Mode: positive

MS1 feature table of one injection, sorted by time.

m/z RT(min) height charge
480.041 2.36 2.7e3 -
599.546 2.36 2.6e3 2
566.889 2.37 1.5e4 -
567.089 2.37 1.2e4 -
708.108 2.37 1.2e4 2
566.689 2.37 1.0e4 -
708.859 2.37 7.2e3 -
574.684 2.37 4.8e3 -
717.849 2.37 4.3e3 -
574.282 2.37 4.2e3 -
567.489 2.37 3.5e3 -
523.675 2.37 3.2e3 -
574.880 2.37 2.9e3 -
705.028 2.37 2.5e3 3
386.629 2.37 1.8e4 2
734.300 2.37 1.7e4 1
410.226 2.37 7.2e3 1
574.475 2.37 5.0e3 -
338.493 2.37 3.0e3 3
297.170 2.38 9.9e3 1
475.247 2.38 5.4e3 2
236.999 2.38 3.7e3 -
405.601 2.38 3.7e3 2
378.641 2.38 3.6e3 2
633.333 2.38 3.5e3 3
367.658 2.38 2.6e3 2
543.318 2.38 2.6e3 -
241.976 2.38 2.5e3 -
577.263 2.38 7.1e3 -
114.091 2.38 6.2e3 -
494.019 2.38 2.8e3 -
493.767 2.38 2.6e3 -
141.000 2.39 5.7e3 -
257.975 2.39 4.7e3 -
682.038 2.39 3.9e3 -
682.707 2.39 2.9e3 -
147.036 2.39 2.8e3 -
400.969 2.39 5.2e3 2
534.287 2.40 7.5e3 3
304.131 2.40 3.0e3 -
509.608 2.40 2.8e3 3
525.281 2.40 2.8e3 3
692.043 2.40 6.5e3 3
448.251 2.40 6.5e3 -
459.242 2.40 5.8e3 2
456.235 2.40 5.2e3 2
304.496 2.40 3.9e3 3
448.747 2.41 3.8e3 -
561.284 2.41 3.0e3 2
521.285 2.41 3.0e3 2
590.052 2.41 4.1e3 2
261.143 2.42 8.6e3 -
412.559 2.42 3.1e3 2
139.018 2.42 8.6e3 -
332.175 2.42 4.0e3 -
329.694 2.42 3.8e3 2
455.207 2.42 3.8e3 -
390.190 2.42 3.6e3 -
341.661 2.42 2.8e3 -
332.427 2.42 2.7e3 -
676.337 2.43 6.6e3 2
547.621 2.43 5.0e3 -
676.086 2.43 4.8e3 2
378.631 2.43 4.3e3 -
558.291 2.43 4.1e3 2
718.307 2.43 3.9e3 1
663.336 2.43 3.2e3 -
439.727 2.43 3.4e3 -
160.076 2.43 3.4e3 -
585.960 2.43 2.9e3 3
572.293 2.43 2.8e3 3
283.175 2.44 1.8e4 1
533.666 2.44 4.8e3 -
475.919 2.44 4.7e3 3
534.067 2.44 4.7e3 -
558.035 2.44 4.0e3 2
666.828 2.44 4.0e3 2
321.129 2.44 3.3e3 -
505.612 2.44 3.0e3 -
300.201 2.44 2.7e3 -
288.169 2.44 2.7e3 -
381.610 2.44 7.9e3 2
533.865 2.44 5.7e3 -
373.623 2.44 3.7e3 -
341.633 2.44 3.7e3 -
354.648 2.44 3.6e3 -
242.094 2.44 3.4e3 -
580.296 2.44 3.0e3 2
534.273 2.44 2.9e3 -
513.265 2.45 6.0e3 -
239.969 2.45 5.5e3 -
155.155 2.45 5.5e3 -
504.935 2.45 5.3e3 3
361.677 2.45 2.9e3 -
622.315 2.46 3.3e3 2
418.199 2.46 6.7e3 2
239.966 2.46 5.5e3 -
547.952 2.47 6.5e3 3
218.977 2.47 3.9e3 -
470.720 2.47 3.3e3 -
434.874 2.47 2.9e3 3
622.306 2.47 2.8e3 2
241.976 2.47 2.5e3 -
118.123 2.48 4.9e3 -
461.250 2.48 3.1e3 3
458.583 2.48 1.1e4 3
301.119 2.48 7.0e3 1
257.979 2.48 5.0e3 -
491.753 2.48 3.0e3 2
494.625 2.49 2.6e3 3
384.772 2.49 1.1e4 2
490.210 2.49 7.0e3 3
715.833 2.49 5.1e3 2
424.896 2.49 4.0e3 3
367.913 2.49 3.1e3 -
768.534 2.49 2.9e3 -
426.136 2.49 2.5e3 -
128.019 2.50 1.5e4 -
760.882 2.50 1.5e4 2
505.264 2.50 6.1e3 3
779.854 2.50 6.0e3 2
236.070 2.50 3.8e3 -
515.248 2.50 3.7e3 3
400.170 2.50 2.8e3 -
213.983 2.50 6.6e3 -
771.870 2.50 4.7e3 2
532.890 2.50 4.3e3 3
514.920 2.50 4.0e3 -
399.918 2.50 3.3e3 -
507.595 2.50 3.1e3 3
255.010 2.50 2.7e3 -
780.355 2.51 4.2e3 2
352.220 2.51 4.0e3 -
218.974 2.51 3.7e3 -
274.965 2.51 3.6e3 -
438.918 2.51 2.7e3 3
344.181 2.51 2.5e3 -
198.940 2.52 1.5e4 -
429.255 2.52 1.4e4 -
188.921 2.52 1.3e4 -
318.880 2.52 1.3e4 -
194.153 2.52 1.1e4 -
88.022 2.52 1.1e4 -
231.908 2.52 8.6e3 -
120.082 2.52 8.5e3 -
151.035 2.52 7.5e3 -
280.100 2.52 7.0e3 -
101.950 2.52 7.0e3 -
216.950 2.52 2.9e3 -
165.980 2.52 2.8e3 -
167.012 2.52 1.9e4 -
585.374 2.52 8.0e3 -
391.723 2.52 5.9e3 2
167.549 2.52 5.0e3 -
257.975 2.52 4.7e3 -
129.979 2.52 3.6e3 -
293.196 2.52 3.3e3 -
89.506 2.52 2.9e3 -
255.945 2.53 1.3e4 -
402.163 2.53 2.5e3 -
523.233 2.53 1.3e4 3
765.369 2.53 1.3e4 2
392.676 2.53 1.3e4 -
392.927 2.53 1.1e4 -
535.878 2.53 3.8e3 3
120.080 2.53 3.4e3 -
383.190 2.53 3.1e3 -
517.910 2.54 3.5e3 3
307.397 2.54 2.7e3 -
263.138 2.54 7.4e3 -
594.804 2.54 6.8e3 2
239.966 2.54 6.1e3 -
437.754 2.54 5.1e3 2
560.260 2.54 4.9e3 3
409.523 2.54 3.8e3 3
130.158 2.54 3.5e3 -
456.725 2.54 2.7e3 -
304.820 2.54 2.6e3 3
560.253 2.55 5.0e3 3
820.902 2.55 4.3e3 2
588.772 2.55 3.0e3 2
365.155 2.56 6.0e3 -
464.844 2.57 7.8e3 -
464.646 2.57 5.6e3 -
257.979 2.57 4.6e3 -
465.047 2.57 3.9e3 -
328.200 2.57 3.6e3 -
481.222 2.57 3.5e3 2
346.138 2.57 3.3e3 -
465.247 2.57 2.9e3 -
547.755 2.57 7.3e3 2
653.326 2.57 4.7e3 1
580.802 2.57 3.8e3 2
580.549 2.57 3.6e3 -
637.305 2.57 3.1e3 3
424.900 2.57 3.0e3 3
547.760 2.58 7.7e3 2
463.909 2.58 6.8e3 3
491.753 2.58 5.7e3 2
528.770 2.58 2.9e3 2
